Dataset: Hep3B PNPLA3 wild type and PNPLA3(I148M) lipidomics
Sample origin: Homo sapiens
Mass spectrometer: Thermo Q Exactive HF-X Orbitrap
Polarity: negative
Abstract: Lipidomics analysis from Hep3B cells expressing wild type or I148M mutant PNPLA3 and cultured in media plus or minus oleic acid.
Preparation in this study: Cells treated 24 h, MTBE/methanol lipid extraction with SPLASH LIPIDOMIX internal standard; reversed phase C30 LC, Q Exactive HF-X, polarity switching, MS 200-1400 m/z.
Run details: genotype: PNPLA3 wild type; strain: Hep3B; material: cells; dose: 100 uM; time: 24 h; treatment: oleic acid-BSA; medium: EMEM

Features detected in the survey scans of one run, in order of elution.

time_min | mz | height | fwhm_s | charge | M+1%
10.79 | 557.2286 | 3.5e5 | 6 | 1 | 36
10.79 | 473.2824 | 3.4e5 | 14 | 1 | 36
10.79 | 1453.0950 | 2.1e5 | 9 | 1 | 89
10.79 | 249.9779 | 1.8e5 | 29 | - | -
10.79 | 299.9190 | 1.7e5 | 6 | - | -
10.79 | 1556.0882 | 1.6e5 | 7 | 1 | 113
10.79 | 553.3373 | 1.2e5 | 6 | - | -
10.79 | 519.3474 | 1.2e5 | 4 | - | -
10.79 | 242.1759 | 1.1e5 | 13 | - | -
10.79 | 1070.6834 | 1.0e5 | 7 | - | -
10.79 | 730.5811 | 7.9e4 | 4 | - | -
10.79 | 478.3546 | 7.4e4 | 6 | - | -
10.79 | 204.0409 | 7.1e4 | 7 | - | -
10.79 | 456.4141 | 6.6e4 | 8 | - | -
10.79 | 210.8835 | 6.5e4 | 4 | - | -
10.81 | 806.5377 | 3.4e5 | 6 | 1 | 55
10.81 | 795.5182 | 2.9e5 | 6 | - | -
10.81 | 722.6168 | 2.7e5 | 10 | 1 | 66
10.81 | 747.5225 | 2.7e5 | 7 | 1 | 53
10.81 | 433.3297 | 2.2e5 | 4 | - | -
10.81 | 747.5063 | 1.5e5 | 4 | - | -
10.81 | 483.4417 | 1.5e5 | 14 | - | -
10.81 | 242.9432 | 1.4e5 | 13 | - | -
10.81 | 850.6327 | 1.3e5 | 9 | - | -
10.81 | 206.9721 | 1.2e5 | 7 | - | -
10.81 | 850.6168 | 1.0e5 | 9 | - | -
10.81 | 285.2072 | 7.3e4 | 16 | - | -
10.81 | 511.4723 | 5.8e4 | 9 | - | -
10.82 | 562.2287 | 3.3e5 | 6 | - | -
10.82 | 732.4974 | 3.3e5 | 6 | - | -
10.82 | 475.3599 | 3.2e5 | 6 | - | -
10.82 | 473.3442 | 3.2e5 | 5 | 1 | 43
10.82 | 531.3497 | 3.1e5 | 5 | 1 | 41
10.82 | 511.3260 | 3.0e5 | 4 | 1 | 32
10.82 | 453.4311 | 2.1e5 | 7 | - | -
10.82 | 439.4154 | 1.8e5 | 10 | 1 | 38
10.82 | 485.2728 | 1.7e5 | 4 | 1 | 52
10.82 | 313.2383 | 1.5e5 | 5 | - | -
10.82 | 329.2332 | 1.4e5 | 8 | - | -
10.82 | 1488.1661 | 1.4e5 | 4 | 1 | 82
10.82 | 501.2678 | 1.4e5 | 5 | - | -
10.82 | 945.5666 | 1.4e5 | 8 | - | -
10.82 | 411.3842 | 1.3e5 | 9 | - | -
10.82 | 868.5723 | 1.3e5 | 4 | - | -
10.82 | 504.3545 | 1.3e5 | 7 | - | -
10.82 | 339.1997 | 1.3e5 | 8 | - | -
10.82 | 821.5315 | 1.2e5 | 8 | - | -
10.82 | 297.1530 | 1.2e5 | 13 | - | -
10.82 | 315.2537 | 1.1e5 | 7 | - | -
10.82 | 831.6469 | 1.1e5 | 11 | - | -
10.82 | 495.4783 | 9.5e4 | 9 | - | -
10.82 | 267.0097 | 9.5e4 | 8 | - | -
10.82 | 226.9655 | 8.6e4 | 9 | - | -
10.82 | 383.3530 | 8.4e4 | 11 | - | -
10.82 | 750.8918 | 6.0e4 | 10 | - | -
10.82 | 271.2280 | 5.1e4 | 10 | - | -
10.84 | 819.5200 | 3.7e5 | 14 | - | -
10.84 | 311.1685 | 3.7e5 | 8 | - | -
10.84 | 691.5114 | 3.2e5 | 13 | - | -
10.84 | 781.6313 | 3.2e5 | 8 | - | -
10.84 | 659.4660 | 3.0e5 | 18 | 1 | 40
10.84 | 1456.0582 | 2.9e5 | 7 | 1 | 97
10.84 | 455.4105 | 2.3e5 | 10 | - | -
10.84 | 745.5051 | 2.0e5 | 7 | - | -
10.84 | 1582.1062 | 1.8e5 | 6 | 1 | 102
10.84 | 914.5752 | 1.8e5 | 6 | 1 | 68
10.84 | 425.4000 | 1.7e5 | 8 | - | -
10.84 | 467.4467 | 1.5e5 | 8 | - | -
10.84 | 297.1622 | 1.5e5 | 13 | - | -
10.84 | 721.5852 | 1.3e5 | 10 | - | -
10.84 | 481.4624 | 1.3e5 | 11 | - | -
10.84 | 579.3133 | 1.2e5 | 4 | - | -
10.84 | 265.1478 | 1.2e5 | 5 | - | -
10.84 | 709.4818 | 1.1e5 | 9 | - | -
10.84 | 715.6133 | 1.0e5 | 5 | - | -
10.84 | 750.9098 | 1.0e5 | 8 | - | -
10.84 | 699.6159 | 9.9e4 | 11 | - | -
10.84 | 773.6410 | 9.8e4 | 12 | - | -
10.85 | 719.5863 | 3.7e5 | 11 | - | -
10.85 | 859.5336 | 3.3e5 | 11 | - | -
10.85 | 479.3512 | 2.8e5 | 8 | - | -
10.85 | 735.5812 | 2.7e5 | 10 | 1 | 47
10.85 | 734.5363 | 2.4e5 | 7 | - | -
10.85 | 830.5987 | 2.2e5 | 6 | - | -
10.85 | 606.5107 | 1.5e5 | 7 | - | -
10.85 | 1465.0727 | 1.4e5 | 9 | 1 | 101
10.85 | 767.5197 | 1.3e5 | 14 | - | -
10.85 | 397.3684 | 1.2e5 | 13 | - | -
10.85 | 750.1502 | 1.1e5 | 10 | - | -
10.85 | 250.9643 | 7.6e4 | 7 | - | -
10.85 | 421.2262 | 6.4e4 | 7 | - | -
10.87 | 822.5300 | 3.1e5 | 11 | - | -
10.87 | 1463.0756 | 2.3e5 | 4 | - | -
10.87 | 762.1182 | 2.0e5 | 7 | - | -
10.87 | 1447.1220 | 1.6e5 | 6 | 1 | 123
10.87 | 1568.0685 | 1.0e5 | 7 | 1 | 100
10.87 | 886.5064 | 9.0e4 | 13 | - | -
10.87 | 832.6508 | 7.8e4 | 9 | - | -
10.88 | 648.4821 | 3.9e5 | 5 | 1 | 41
10.88 | 898.4824 | 2.5e5 | 5 | - | -
10.88 | 944.5635 | 2.3e5 | 9 | - | -
10.88 | 750.6085 | 2.1e5 | 10 | - | -
10.88 | 762.8963 | 1.9e5 | 10 | - | -
10.88 | 1594.0805 | 1.9e5 | 6 | 1 | 69
10.90 | 1526.0198 | 3.4e5 | 6 | 1 | 115
10.90 | 860.5379 | 2.0e5 | 11 | - | -
10.90 | 750.5928 | 1.4e5 | 6 | - | -
10.90 | 482.3355 | 9.0e4 | 4 | - | -
10.91 | 762.4429 | 2.8e5 | 7 | - | -
10.91 | 892.4651 | 1.8e5 | 8 | - | -
10.91 | 244.9852 | 1.3e5 | 15 | - | -
10.93 | 762.4267 | 3.9e5 | 9 | - | -
10.93 | 762.4035 | 1.4e5 | 8 | - | -
10.93 | 899.4855 | 1.2e5 | 7 | - | -
10.93 | 823.5324 | 1.1e5 | 4 | - | -
10.93 | 768.6829 | 9.5e4 | 7 | - | -
10.93 | 756.4080 | 8.4e4 | 7 | - | -
10.94 | 766.5194 | 3.1e5 | 11 | - | -
10.94 | 1563.0433 | 1.6e5 | 4 | - | -
10.96 | 839.5640 | 1.3e5 | 7 | - | -
10.96 | 841.5723 | 1.2e5 | 9 | - | -
10.96 | 1479.1070 | 1.1e5 | 5 | - | -
10.97 | 713.5615 | 2.0e5 | 9 | - | -
11.00 | 838.5594 | 2.5e5 | 14 | - | -
11.00 | 735.4986 | 1.4e5 | 10 | - | -
11.00 | 924.4988 | 1.1e5 | 5 | - | -
11.00 | 1491.0842 | 9.7e4 | 8 | - | -
11.01 | 789.4407 | 3.2e5 | 5 | 2 | 56
11.01 | 788.1328 | 3.0e5 | 4 | - | -
11.01 | 1588.0523 | 1.7e5 | 10 | 1 | 114
11.01 | 214.1346 | 1.7e5 | 12 | - | -
11.01 | 902.5089 | 1.1e5 | 6 | - | -
11.03 | 788.9291 | 3.2e5 | 8 | 1 | 57
11.03 | 685.4819 | 2.4e5 | 9 | 1 | 47
11.03 | 918.4805 | 2.3e5 | 6 | - | -
11.05 | 1546.0834 | 3.4e5 | 7 | 1 | 94
11.05 | 720.4977 | 3.1e5 | 7 | - | -
11.05 | 795.0138 | 2.6e5 | 8 | - | -
11.05 | 793.5345 | 2.6e5 | 16 | - | -
11.05 | 782.1126 | 2.4e5 | 8 | - | -
11.05 | 777.1657 | 1.4e5 | 4 | - | -
11.06 | 1570.0844 | 2.7e5 | 5 | 1 | 128
11.06 | 727.5986 | 1.0e5 | 5 | - | -
11.07 | 722.5363 | 2.3e5 | 7 | - | -
11.07 | 771.2698 | 2.2e5 | 12 | - | -
11.07 | 783.9045 | 2.2e5 | 13 | - | -
11.07 | 777.9464 | 2.0e5 | 5 | - | -
11.07 | 302.8319 | 1.4e5 | 18 | - | -
11.07 | 840.5731 | 1.4e5 | 6 | - | -
11.09 | 721.5007 | 1.7e5 | 7 | - | -
11.09 | 833.5269 | 1.5e5 | 6 | - | -
11.09 | 819.6760 | 1.3e5 | 6 | - | -
11.10 | 776.4131 | 2.4e5 | 4 | - | -
11.10 | 1608.1179 | 2.3e5 | 10 | 1 | 146
11.10 | 890.5247 | 1.9e5 | 11 | - | -
11.10 | 828.6135 | 1.6e5 | 9 | - | -
11.10 | 206.6404 | 1.1e5 | 7 | - | -
11.12 | 906.5020 | 3.8e5 | 11 | 1 | 45
11.12 | 1576.0780 | 1.9e5 | 13 | 1 | 98
11.12 | 455.4100 | 1.2e5 | 7 | - | -
11.12 | 214.1343 | 1.2e5 | 9 | - | -
11.13 | 776.9616 | 3.8e5 | 7 | 1 | 60
11.13 | 761.5328 | 3.3e5 | 9 | - | -
11.13 | 777.6151 | 3.3e5 | 9 | - | -
11.13 | 846.5391 | 2.7e5 | 18 | - | -
11.13 | 782.5320 | 1.9e5 | 5 | - | -
11.13 | 206.6451 | 1.2e5 | 5 | - | -
11.15 | 746.5154 | 3.6e5 | 7 | - | -
11.15 | 302.8282 | 1.5e5 | 7 | - | -
11.15 | 758.5348 | 1.4e5 | 7 | - | -
11.16 | 794.6319 | 1.4e5 | 3 | - | -
11.18 | 776.4370 | 3.6e5 | 14 | - | -
11.18 | 937.5835 | 1.7e5 | 4 | - | -
11.19 | 1420.0380 | 2.3e5 | 8 | - | -
11.19 | 935.5959 | 2.0e5 | 8 | - | -
11.21 | 1537.1148 | 3.3e5 | 14 | - | -
11.21 | 1635.1425 | 1.5e5 | 6 | - | -
11.22 | 1566.0733 | 3.6e5 | 6 | 1 | 81
11.22 | 856.5116 | 3.3e5 | 7 | 1 | 52
11.22 | 1587.1287 | 2.8e5 | 10 | - | -
11.22 | 744.5468 | 2.4e5 | 15 | - | -
11.22 | 1447.0548 | 1.7e5 | 7 | - | -
11.22 | 836.5826 | 1.6e5 | 9 | - | -
11.23 | 802.1521 | 2.3e5 | 7 | - | -
11.23 | 930.5425 | 2.0e5 | 5 | - | -
11.25 | 795.9765 | 2.8e5 | 19 | - | -
11.25 | 809.2286 | 2.5e5 | 16 | - | -
11.26 | 1619.1096 | 3.6e5 | 7 | 1 | 91
11.26 | 1574.0400 | 2.4e5 | 4 | - | -
11.26 | 481.3320 | 1.3e5 | 9 | - | -
11.28 | 929.5384 | 2.9e5 | 6 | - | -
11.29 | 689.5593 | 2.7e5 | 9 | - | -
11.29 | 732.6956 | 2.3e5 | 7 | - | -
11.29 | 794.6323 | 1.7e5 | 4 | - | -
11.29 | 200.6449 | 1.7e5 | 7 | - | -
11.29 | 932.5179 | 1.5e5 | 9 | - | -
11.29 | 473.2819 | 1.3e5 | 6 | - | -
11.31 | 1518.0724 | 2.7e5 | 7 | 1 | 115
11.31 | 1454.0200 | 2.3e5 | 4 | - | -
11.31 | 1575.0432 | 2.0e5 | 6 | - | -
